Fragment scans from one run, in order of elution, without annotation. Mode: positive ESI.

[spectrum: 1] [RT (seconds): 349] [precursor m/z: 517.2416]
'517.241': 1000
'437.350': 574
'438.349': 194
'307.123': 102
'177.119': 99
'133.084': 91
'283.171': 84
'515.374': 81
'243.229': 68
'515.265': 56
'217.195': 46
'342.277': 45
'403.255': 40
'259.084': 40
'222.162': 39
'290.140': 39
'221.132': 38
'274.970': 38
//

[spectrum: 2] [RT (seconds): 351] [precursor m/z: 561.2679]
'561.266': 1000
'441.317': 74
'481.371': 25
'481.317': 12
'559.327': 12
'239.082': 11
'123.048': 10
'287.141': 10
'442.328': 10
'162.101': 9
'481.287': 8
'369.257': 8
'321.172': 8
'257.192': 8
'193.117': 7
'266.107': 7
'400.094': 7
'542.376': 7
//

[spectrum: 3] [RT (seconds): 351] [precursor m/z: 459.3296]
'459.333': 1000
'297.300': 117
'173.020': 98
'192.019': 90
'287.159': 77
'143.109': 76
'155.069': 75
'125.101': 69
'321.251': 62
'423.242': 62
'258.187': 60
'322.194': 60
'440.357': 42
'457.306': 38
'421.303': 31
'439.346': 23
//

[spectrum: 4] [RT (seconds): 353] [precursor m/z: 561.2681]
'481.374': 1000
'561.263': 627
'482.383': 220
'267.156': 139
'147.079': 124
'133.086': 115
'558.284': 114
'327.196': 112
'111.078': 108
'259.169': 108
'195.122': 107
'257.071': 95
'277.184': 91
'289.173': 91
'437.343': 88
'206.087': 85
'270.138': 85
'483.370': 83
//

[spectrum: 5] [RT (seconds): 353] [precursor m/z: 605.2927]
'605.294': 1000
'525.404': 127
'485.340': 57
'239.085': 46
'526.398': 38
'486.345': 32
'337.103': 22
'603.384': 22
'89.059': 21
'265.101': 17
'283.189': 14
'525.333': 13
'527.394': 12
'305.153': 11
'201.161': 11
'221.140': 11
'335.212': 11
'373.278': 11
//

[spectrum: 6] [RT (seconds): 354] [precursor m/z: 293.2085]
'293.206': 1000
'291.186': 114
'275.202': 88
'229.193': 68
'201.120': 51
'276.190': 48
'277.222': 44
'220.139': 43
'248.134': 43
'176.006': 42
'195.131': 40
'158.960': 35
'255.109': 32
//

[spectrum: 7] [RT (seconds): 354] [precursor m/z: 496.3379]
'496.344': 1000
'184.071': 830
'391.283': 292
'438.324': 269
'350.149': 258
'104.106': 251
'144.111': 244
'227.171': 240
'477.405': 240
'383.241': 225
'494.192': 221
'197.055': 218
'292.973': 218
'311.158': 218
'323.259': 192
'493.312': 188
'314.307': 177
'353.248': 162
//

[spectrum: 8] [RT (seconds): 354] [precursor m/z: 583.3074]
'503.354': 1000
'504.358': 365
'581.375': 158
'141.093': 146
'564.403': 109
'269.185': 88
'506.370': 86
'366.223': 84
'294.109': 73
'281.159': 72
'319.233': 70
'568.360': 59
'223.099': 58
'505.360': 57
'293.211': 55
'389.287': 55
'535.316': 54
'109.066': 53
//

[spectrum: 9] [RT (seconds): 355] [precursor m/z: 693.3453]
'693.345': 1000
'573.395': 106
'399.176': 46
'574.396': 30
'399.268': 17
'593.419': 16
'400.176': 14
'591.406': 12
'592.415': 12
'371.266': 9
'211.096': 9
'575.390': 9
'589.385': 8
'690.313': 8
'310.129': 8
'615.463': 8
'239.090': 8
'515.316': 7
//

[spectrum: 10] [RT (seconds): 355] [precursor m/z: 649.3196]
'649.314': 1000
'569.423': 124
'297.232': 94
'529.358': 83
'337.105': 61
'331.206': 47
'411.167': 38
'133.089': 36
'177.115': 33
'570.444': 31
'341.205': 31
'394.257': 30
'399.174': 29
'265.116': 29
'549.378': 29
'377.183': 28
'335.190': 28
'279.117': 28
//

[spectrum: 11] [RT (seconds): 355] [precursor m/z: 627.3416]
'547.381': 1000
'548.391': 285
'169.094': 238
'432.329': 221
'171.079': 218
'221.159': 215
'251.143': 201
'291.210': 198
'292.191': 192
'624.373': 186
'296.151': 180
'341.210': 180
'578.368': 177
'203.052': 174
'294.129': 174
'133.087': 172
'368.190': 169
'399.170': 169
//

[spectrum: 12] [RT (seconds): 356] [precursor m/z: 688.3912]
'591.407': 1000
'592.410': 297
'607.368': 58
'337.103': 55
'481.294': 52
'199.155': 49
'234.154': 47
'411.169': 47
'261.120': 47
'317.339': 44
'338.098': 42
'351.137': 40
'378.211': 40
'321.167': 39
'323.240': 39
'335.209': 37
'346.228': 36
'508.300': 36
//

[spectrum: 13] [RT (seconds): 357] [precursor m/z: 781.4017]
'781.395': 1000
'662.451': 85
'661.451': 79
'333.166': 45
'133.088': 42
'143.103': 33
'701.510': 33
'681.467': 30
'779.465': 29
'778.485': 28
'693.988': 27
'365.130': 25
'529.316': 24
'227.132': 22
'702.525': 22
'189.044': 22
'680.474': 21
'183.099': 20
//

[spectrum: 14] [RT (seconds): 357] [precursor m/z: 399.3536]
'296.291': 1000
'399.359': 269
'297.298': 215
'397.297': 103
'253.215': 91
'363.284': 91
'277.994': 89
'291.192': 89
'383.323': 85
'229.197': 82
'269.230': 82
'298.310': 79
'157.120': 73
'197.996': 71
'283.161': 71
'319.216': 71
'322.258': 70
'249.107': 67
//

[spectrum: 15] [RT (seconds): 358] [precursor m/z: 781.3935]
'781.401': 1000
'443.206': 751
'693.984': 534
'437.297': 300
'279.182': 271
'381.186': 267
'661.932': 260
'421.219': 227
'422.226': 209
'778.425': 202
'319.192': 195
'365.138': 195
'437.251': 195
'487.232': 195
'561.971': 188
'190.096': 184
'445.257': 184
'679.489': 184
//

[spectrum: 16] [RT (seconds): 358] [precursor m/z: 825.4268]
'825.428': 1000
'196.987': 165
'823.435': 161
'195.136': 147
'469.346': 141
'701.382': 141
'365.208': 136
'185.098': 118
'659.483': 116
'366.147': 112
'625.347': 110
'194.090': 105
'278.145': 105
'319.218': 105
'337.163': 103
'384.150': 99
'811.354': 97
'811.403': 97
//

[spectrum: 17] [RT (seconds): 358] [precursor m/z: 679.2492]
'337.104': 1000
'365.136': 410
'366.138': 254
'338.106': 211
'381.164': 84
'335.217': 59
'405.266': 56
'382.175': 54
'677.408': 47
'275.078': 41
'337.222': 39
'254.094': 37
'165.083': 35
'207.131': 34
'529.213': 34
'365.228': 33
'92.051': 32
'268.002': 32
//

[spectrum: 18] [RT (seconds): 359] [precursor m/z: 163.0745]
'163.074': 1000
'105.032': 373
//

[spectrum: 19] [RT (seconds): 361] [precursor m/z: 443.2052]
'363.309': 1000
'443.203': 291
'364.324': 224
'195.127': 133
'425.304': 125
'177.115': 92
'257.251': 90
'95.048': 84
'99.084': 76
'217.212': 76
'121.097': 75
'269.127': 72
'161.090': 71
'407.225': 71
'133.086': 70
'332.291': 68
'205.098': 65
'406.365': 65
//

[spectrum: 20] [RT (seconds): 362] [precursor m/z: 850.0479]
'807.998': 1000
'850.055': 305
'808.999': 142
'675.970': 110
'299.940': 95
'385.289': 80
'695.956': 79
'273.165': 61
'448.317': 61
'451.946': 55
'290.929': 54
'480.025': 53
'847.473': 52
'615.986': 51
'471.957': 50
'561.973': 50
'319.915': 48
'427.220': 47
//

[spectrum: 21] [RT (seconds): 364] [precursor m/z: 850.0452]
'807.999': 1000
'850.043': 359
'675.982': 235
'317.946': 143
'385.289': 114
'245.934': 73
'809.004': 71
'242.286': 64
'480.981': 63
'381.296': 61
'348.971': 56
'446.175': 56
'149.130': 54
'328.976': 54
'532.345': 53
'472.978': 51
'255.134': 51
'359.957': 51
//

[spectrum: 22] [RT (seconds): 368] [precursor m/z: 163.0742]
'163.075': 1000
'105.033': 283
//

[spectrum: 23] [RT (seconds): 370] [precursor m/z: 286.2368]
'286.240': 1000
'211.199': 340
'95.084': 280
'268.227': 227
'183.125': 199
'109.104': 171
'76.035': 159
'239.195': 143
'214.082': 131
'253.207': 122
'270.134': 103
'243.276': 75
'267.224': 37
//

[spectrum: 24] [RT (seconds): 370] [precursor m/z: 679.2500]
'365.137': 1000
'337.104': 255
'366.136': 200
'367.136': 84
'677.422': 44
'677.385': 39
'338.111': 38
'339.172': 38
'385.315': 35
'199.137': 29
'229.116': 29
'641.367': 28
'487.335': 27
'351.190': 25
'367.236': 24
'373.197': 23
'332.120': 23
'283.227': 22
//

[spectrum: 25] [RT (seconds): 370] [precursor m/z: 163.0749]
'163.075': 1000
'105.032': 412
//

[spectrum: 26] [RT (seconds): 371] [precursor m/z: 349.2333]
'349.233': 1000
'123.010': 315
'333.170': 217
'97.103': 203
'259.206': 189
'262.185': 180
'105.034': 175
'187.100': 161
'295.157': 161
'292.244': 149
'216.037': 146
'251.157': 146
'289.231': 144
'301.183': 144
'247.089': 141
'347.253': 141
'347.113': 132
'251.128': 127
//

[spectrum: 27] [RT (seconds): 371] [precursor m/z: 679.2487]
'365.135': 1000
'337.101': 275
'366.139': 168
'677.405': 59
'335.218': 46
'367.143': 46
'339.179': 30
'99.083': 26
'157.098': 22
'321.200': 22
'349.227': 21
'659.354': 21
//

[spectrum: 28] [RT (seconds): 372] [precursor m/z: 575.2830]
'575.282': 1000
'365.133': 187
'495.384': 50
'455.338': 47
'371.247': 40
'456.335': 40
'261.142': 39
'495.323': 38
'264.136': 37
'366.139': 37
'278.148': 34
'295.085': 33
'265.128': 30
'536.296': 30
'311.055': 29
'359.219': 28
'224.098': 27
'258.171': 27
//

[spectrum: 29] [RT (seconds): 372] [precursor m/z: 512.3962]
'312.291': 1000
'512.401': 941
'255.229': 584
'429.324': 226
'339.306': 219
'313.298': 211
'365.131': 150
'123.123': 139
'261.041': 139
'127.108': 133
'303.080': 127
'283.174': 122
'375.246': 120
'287.143': 116
'430.311': 116
'314.301': 114
'102.091': 110
'403.207': 110
//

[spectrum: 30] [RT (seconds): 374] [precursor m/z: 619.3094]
'619.309': 1000
'499.359': 60
'500.369': 20
'539.360': 16
'337.105': 13
'349.180': 12
'475.998': 11
'539.410': 10
'317.211': 9
'265.101': 9
'501.366': 8
'133.085': 8
'239.093': 8
'287.148': 8
'617.380': 8
'457.318': 8
'177.112': 7
'349.235': 7
//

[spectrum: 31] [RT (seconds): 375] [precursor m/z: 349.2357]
'349.234': 1000
'303.201': 103
'347.186': 81
'153.084': 50
'205.127': 46
'347.214': 40
'286.060': 34
'272.923': 20
'305.340': 18
'303.730': 12
//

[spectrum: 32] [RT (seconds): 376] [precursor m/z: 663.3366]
'663.335': 1000
'543.392': 107
'544.392': 46
'349.232': 24
'365.135': 22
'338.107': 22
'349.177': 20
'323.155': 20
'287.141': 14
'583.442': 13
'177.119': 12
'337.100': 12
'124.079': 12
'499.356': 10
'373.233': 10
'661.366': 10
'239.082': 9
'319.236': 9
//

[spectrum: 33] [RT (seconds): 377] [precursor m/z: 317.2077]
'317.203': 1000
'315.185': 447
'159.069': 362
'211.167': 342
'109.103': 337
'281.254': 312
'149.055': 276
'299.254': 256
'240.135': 251
'297.243': 246
'163.072': 216
'241.240': 206
'297.168': 206
'213.168': 171
'284.156': 156
//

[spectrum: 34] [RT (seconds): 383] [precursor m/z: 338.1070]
'338.105': 1000
'125.097': 349
'185.081': 271
'277.222': 234
'336.225': 234
'291.182': 220
'121.066': 214
'146.101': 146
'292.199': 125
'279.161': 122
'296.257': 112
'279.188': 102
'215.144': 51
//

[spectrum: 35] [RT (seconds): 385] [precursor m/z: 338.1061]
'338.110': 1000
'279.235': 266
'320.248': 259
'195.136': 240
'184.162': 232
'321.267': 228
'291.199': 224
'319.275': 201
'207.168': 179
'245.190': 141
'271.098': 141
'336.181': 118
'280.228': 91
//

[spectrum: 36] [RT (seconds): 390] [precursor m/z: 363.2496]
'363.249': 1000
'281.242': 194
'361.266': 114
'185.083': 101
'165.120': 93
'189.118': 88
'105.033': 87
'207.058': 83
'304.244': 78
'282.261': 74
'287.137': 70
'209.156': 68
'303.233': 61
'219.138': 60
//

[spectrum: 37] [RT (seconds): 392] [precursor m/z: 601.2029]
'601.202': 1000
'381.092': 358
'233.077': 194
'123.085': 70
'283.267': 66
'305.212': 63
'244.127': 56
'315.227': 56
'285.238': 55
'567.400': 55
'199.176': 53
'263.214': 52
'191.101': 49
'421.124': 49
'283.160': 48
'178.117': 46
'480.149': 46
'351.233': 41
//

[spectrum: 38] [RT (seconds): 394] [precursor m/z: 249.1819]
'231.216': 1000
'157.105': 872
'121.100': 821
'233.219': 795
'125.089': 654
'209.084': 487
//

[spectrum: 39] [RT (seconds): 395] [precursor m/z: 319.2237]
'319.223': 1000
'285.239': 117
'227.194': 73
'95.087': 72
'299.081': 64
'163.101': 59
'133.100': 59
'163.143': 58
'247.105': 55
'303.189': 51
'317.222': 39
'243.234': 38
'277.054': 33
'303.113': 32
'203.132': 31
'151.147': 29
'222.878': 29
'242.166': 27
//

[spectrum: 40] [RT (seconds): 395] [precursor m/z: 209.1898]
'209.192': 1000
'191.177': 446
'192.181': 144
'153.084': 78
'109.096': 66
'83.083': 44
'135.119': 44
'167.107': 36
'114.104': 35
'123.118': 34
'164.071': 33
'95.083': 23
'110.099': 11
//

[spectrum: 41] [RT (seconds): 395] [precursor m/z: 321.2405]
'321.238': 1000
'319.224': 150
'305.242': 79
'299.128': 72
'249.183': 72
'109.103': 52
'223.095': 51
'185.119': 48
'179.155': 45
'135.121': 42
'298.134': 42
'205.154': 39
'215.075': 37
'280.119': 36
'159.114': 35
'179.105': 33
'163.079': 30
'254.071': 30
//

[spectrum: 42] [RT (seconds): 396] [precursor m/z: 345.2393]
'345.237': 1000
'163.080': 215
'343.284': 135
'343.224': 119
'169.154': 117
'299.253': 109
'123.073': 106
'117.050': 95
'271.119': 73
'283.110': 52
'231.169': 51
'137.127': 41
'305.006': 39
'291.188': 38
'89.054': 33
'209.085': 24
'325.327': 23
//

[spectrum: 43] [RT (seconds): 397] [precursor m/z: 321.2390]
'321.238': 1000
'305.243': 131
'203.139': 114
'151.093': 104
'319.193': 69
'319.225': 66
'193.155': 58
'246.250': 43
'281.104': 38
'221.153': 21
'281.202': 18
//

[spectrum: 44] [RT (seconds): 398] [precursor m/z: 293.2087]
'223.138': 1000
'211.126': 827
'135.077': 770
'175.126': 758
'135.116': 689
'165.165': 666
'149.027': 598
'277.192': 586
'229.178': 529
'123.075': 506
'291.235': 483
'273.863': 425
'263.207': 322
'275.196': 310
//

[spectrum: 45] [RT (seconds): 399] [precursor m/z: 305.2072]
'305.207': 1000
'158.109': 94
'93.067': 85
'121.107': 76
'123.119': 74
'261.151': 68
'131.006': 58
'113.056': 55
'301.173': 48
'135.116': 46
'117.074': 41
'247.176': 39
'223.992': 21
//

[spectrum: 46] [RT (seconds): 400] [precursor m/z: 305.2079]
'305.206': 1000
'303.198': 140
'167.111': 119
'161.122': 96
'95.085': 95
'289.171': 79
'159.111': 76
'256.034': 62
'231.138': 59
'139.072': 36
//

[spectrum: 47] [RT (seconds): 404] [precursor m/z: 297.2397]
'297.237': 1000
'151.143': 104
'109.105': 91
'153.135': 90
'113.094': 86
'123.074': 79
'97.099': 70
'173.132': 68
'243.233': 68
'241.216': 62
'263.230': 62
'253.245': 61
'233.219': 44
'295.225': 43
'95.082': 41
'139.112': 38
'277.214': 30
//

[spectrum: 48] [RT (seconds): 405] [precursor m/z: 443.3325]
'443.338': 1000
'441.325': 73
'135.120': 64
'109.105': 62
'182.090': 48
'338.321': 46
'110.110': 42
'183.138': 42
'109.068': 40
'245.151': 39
'205.170': 38
'383.317': 38
'133.032': 37
'159.106': 34
'255.122': 34
'425.349': 32
'262.137': 32
'327.187': 32
//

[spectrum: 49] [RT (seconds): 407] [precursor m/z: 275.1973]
'275.194': 1000
'217.156': 62
'259.217': 49
//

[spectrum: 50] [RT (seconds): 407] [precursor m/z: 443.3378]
'443.337': 1000
'315.095': 385
'389.164': 354
'179.067': 210
'345.181': 193
'371.158': 185
'259.035': 136
'333.102': 136
'390.172': 133
'233.054': 122
'299.255': 113
'277.042': 105
'187.152': 95
'379.247': 87
'243.114': 86
'311.181': 84
'334.117': 81
'365.330': 78
//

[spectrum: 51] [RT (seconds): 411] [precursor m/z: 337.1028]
'337.104': 1000
'293.212': 117
'335.259': 83
'313.156': 76
'192.135': 50
'290.213': 42
'163.148': 40
'189.006': 40
'251.158': 38
'319.274': 38
'335.227': 38
'302.290': 35
'335.184': 34
'207.103': 31
'312.148': 26
'291.219': 25
'313.071': 25
'241.181': 24
//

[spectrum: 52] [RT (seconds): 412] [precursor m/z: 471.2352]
'471.236': 1000
'195.124': 171
'391.345': 130
'392.340': 66
'193.121': 55
'353.294': 45
'469.337': 42
'345.214': 38
'375.206': 37
'177.109': 36
'171.139': 36
'155.143': 35
'454.323': 35
'284.260': 32
'196.125': 30
'454.404': 27
'337.235': 25
'461.276': 25
//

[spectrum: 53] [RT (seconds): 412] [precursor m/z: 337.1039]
'337.106': 1000
'335.260': 124
'335.215': 69
'313.131': 52
'293.278': 48
'175.149': 47
'167.106': 37
'105.067': 36
'335.296': 36
'119.080': 35
'291.158': 34
'317.253': 33
'289.263': 32
'319.300': 32
'331.208': 31
'290.211': 29
'307.105': 28
'215.122': 26
//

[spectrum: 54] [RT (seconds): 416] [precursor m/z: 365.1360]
'365.138': 1000
'243.096': 112
'97.105': 111
'307.229': 111
'171.005': 98
'165.037': 94
'265.222': 86
'344.182': 81
'116.971': 75
'317.178': 70
'138.058': 68
'223.103': 63
'206.989': 57
'301.171': 52
'335.169': 48
'145.098': 45
'117.059': 41
'321.154': 35
//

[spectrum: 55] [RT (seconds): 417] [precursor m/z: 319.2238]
'319.221': 1000
'272.025': 52
'257.220': 50
'289.240': 50
'151.100': 45
'227.108': 35
'295.229': 35
'317.173': 30
'277.198': 29
//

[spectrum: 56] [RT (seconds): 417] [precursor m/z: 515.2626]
'515.264': 1000
'435.364': 340
'513.353': 164
'239.148': 95
'133.083': 71
'108.074': 52
'177.109': 48
'243.178': 48
'233.177': 48
'297.236': 46
'163.076': 45
'286.279': 45
'399.298': 44
'267.121': 44
'454.325': 39
'89.060': 39
'315.155': 37
'295.154': 37
//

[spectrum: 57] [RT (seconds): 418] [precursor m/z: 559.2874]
'559.288': 1000
'439.338': 79
'556.410': 38
'347.253': 35
'479.329': 34
'163.118': 30
'177.107': 26
'557.418': 25
'330.224': 23
'91.058': 22
'303.237': 22
'541.426': 21
'333.174': 21
'247.144': 19
'243.114': 18
'541.315': 18
'557.342': 18
'265.109': 17
//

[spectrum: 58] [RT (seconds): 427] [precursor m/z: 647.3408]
'647.337': 1000
'527.390': 96
'567.447': 57
'568.434': 36
'528.393': 30
'337.105': 24
'347.257': 23
'567.413': 22
'133.086': 18
'645.392': 14
'353.252': 14
'293.241': 13
'239.085': 12
'543.394': 12
'482.230': 11
'283.263': 11
'505.296': 11
'156.101': 10
//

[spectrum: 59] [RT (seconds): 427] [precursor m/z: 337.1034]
'337.105': 1000
'335.248': 118
'291.191': 35
'167.108': 28
'309.207': 27
'335.170': 25
'247.199': 23
'296.203': 20
'335.384': 8
//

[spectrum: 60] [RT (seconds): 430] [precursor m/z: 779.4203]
'779.414': 1000
'659.464': 193
'441.222': 124
'660.496': 91
'365.136': 85
'693.977': 85
'561.981': 78
'777.514': 76
'465.332': 71
'777.470': 65
'373.237': 58
'224.144': 57
'435.320': 55
'255.151': 50
'339.280': 50
'377.224': 50
'439.271': 50
'337.098': 49
//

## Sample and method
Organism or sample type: Homo sapiens
MS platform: maXis
Preparation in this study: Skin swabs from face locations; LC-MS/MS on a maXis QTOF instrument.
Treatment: Colgate facial cleanser
Time: day 1, 8 hours after first use
Material: facial skin swab
Title: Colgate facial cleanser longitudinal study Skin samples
